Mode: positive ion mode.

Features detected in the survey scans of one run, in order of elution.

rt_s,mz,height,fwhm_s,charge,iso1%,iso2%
44,224.995,1.3e2,4,-,-,-
44,384.930,8.2e1,4,-,-,-
44,412.921,5.7e1,4,-,-,-
44,267.933,4.4e1,2,-,-,-
44,411.918,4.3e1,3,-,-,-
44,149.958,8.8e1,4,-,-,-
44,100.027,6.6e1,4,-,-,-
44,296.945,5.4e1,2,-,-,-
44,129.029,5.2e1,3,-,-,-
44,400.902,4.0e1,4,-,-,-
46,546.728,1.4e2,2,-,-,-
47,294.850,9.9e1,3,-,-,-
48,1242.303,8.9e1,2,-,-,-
48,1049.441,7.8e1,3,-,-,-
48,418.955,1.6e2,4,-,-,-
48,954.479,1.3e2,4,-,-,-
48,1036.433,1.0e2,2,-,-,-
49,196.052,1.5e2,2,-,-,-
49,210.976,1.2e2,2,-,-,-
50,310.830,1.6e2,4,-,-,-
50,348.783,9.3e1,5,-,-,-
50,322.972,7.3e1,3,-,-,-
50,184.078,5.5e1,2,-,-,-
51,104.360,1.4e2,2,-,-,-
51,105.115,1.3e2,5,-,-,-
51,104.405,8.3e1,2,-,-,-
51,270.207,6.2e1,2,-,-,-
51,298.999,3.6e1,4,-,-,-
51,134.051,3.4e1,4,-,-,-
52,214.063,1.3e2,2,-,-,-
52,102.057,1.0e2,3,-,-,-
52,120.068,3.8e1,4,-,-,-
52,159.080,1.4e2,3,-,-,-
53,301.046,5.8e1,4,-,-,-
53,605.014,5.1e1,5,-,-,-
53,249.039,3.7e1,5,-,-,-
55,533.072,9.0e1,2,-,-,-
55,489.190,7.8e1,3,-,-,-
55,475.172,4.1e1,2,-,-,-
56,378.058,1.3e2,2,-,-,-
56,695.079,1.2e2,2,-,-,-
56,145.055,1.0e2,3,-,-,-
56,377.051,9.8e1,2,-,-,-
56,461.146,8.8e1,2,-,-,-
56,743.075,8.2e1,3,-,-,-
56,491.159,7.6e1,2,-,-,-
56,163.065,6.6e1,3,-,-,-
56,1037.193,4.4e1,3,-,-,-
56,115.042,4.1e1,14,-,-,-
56,232.993,4.0e1,5,-,-,-
56,820.070,1.6e2,3,-,-,-
56,336.054,1.4e2,4,-,-,-
56,127.043,1.3e2,3,-,-,-
56,261.043,1.3e2,3,-,-,-
56,598.145,1.2e2,3,-,-,-
56,783.207,1.1e2,3,-,-,-
56,303.038,7.5e1,5,-,-,-
56,124.045,7.5e1,3,-,-,-
56,758.120,7.0e1,2,-,-,-
56,966.149,7.0e1,3,-,-,-
56,776.085,6.9e1,4,-,-,-
56,189.045,6.5e1,13,-,-,-
56,343.123,6.4e1,4,-,-,-
56,1088.140,4.7e1,3,-,-,-
56,219.990,4.5e1,3,-,-,-
56,1116.190,4.4e1,2,-,-,-
56,157.018,4.4e1,7,-,-,-
56,556.102,4.2e1,3,-,-,-
56,659.080,4.2e1,4,-,-,-
56,557.086,3.9e1,5,-,-,-
56,529.079,3.9e1,2,-,-,-
56,143.038,3.9e1,7,-,-,-
56,133.061,3.6e1,9,-,-,-
56,872.032,3.4e1,5,-,-,-
57,842.065,1.2e2,4,-,-,-
57,892.954,9.2e1,3,-,-,-
57,938.936,7.9e1,2,-,-,-
57,822.076,6.9e1,3,-,-,-
57,337.082,6.7e1,4,-,-,-
57,365.099,6.4e1,4,-,-,-
57,844.051,5.7e1,3,-,-,-
57,477.961,5.4e1,4,-,-,-
57,320.046,4.8e1,4,-,-,-
57,115.041,3.5e1,6,-,-,-
57,455.965,8.1e1,5,-,-,-
58,175.121,1.6e2,7,-,-,-
58,517.007,7.7e1,3,-,-,-
58,265.021,4.7e1,7,-,-,-
59,277.037,1.1e2,9,-,-,-
59,230.998,6.9e1,4,-,-,-
59,460.195,5.6e1,3,-,-,-
60,118.089,1.2e2,5,-,-,-
61,495.017,6.6e1,6,-,-,-
61,230.991,6.5e1,5,-,-,-
63,280.090,4.4e1,5,-,-,-
63,344.088,4.0e1,6,-,-,-
63,298.101,5.7e1,5,-,-,-
63,430.967,4.1e1,10,-,-,-
64,336.056,4.9e1,6,-,-,-
64,189.043,3.8e1,24,-,-,-
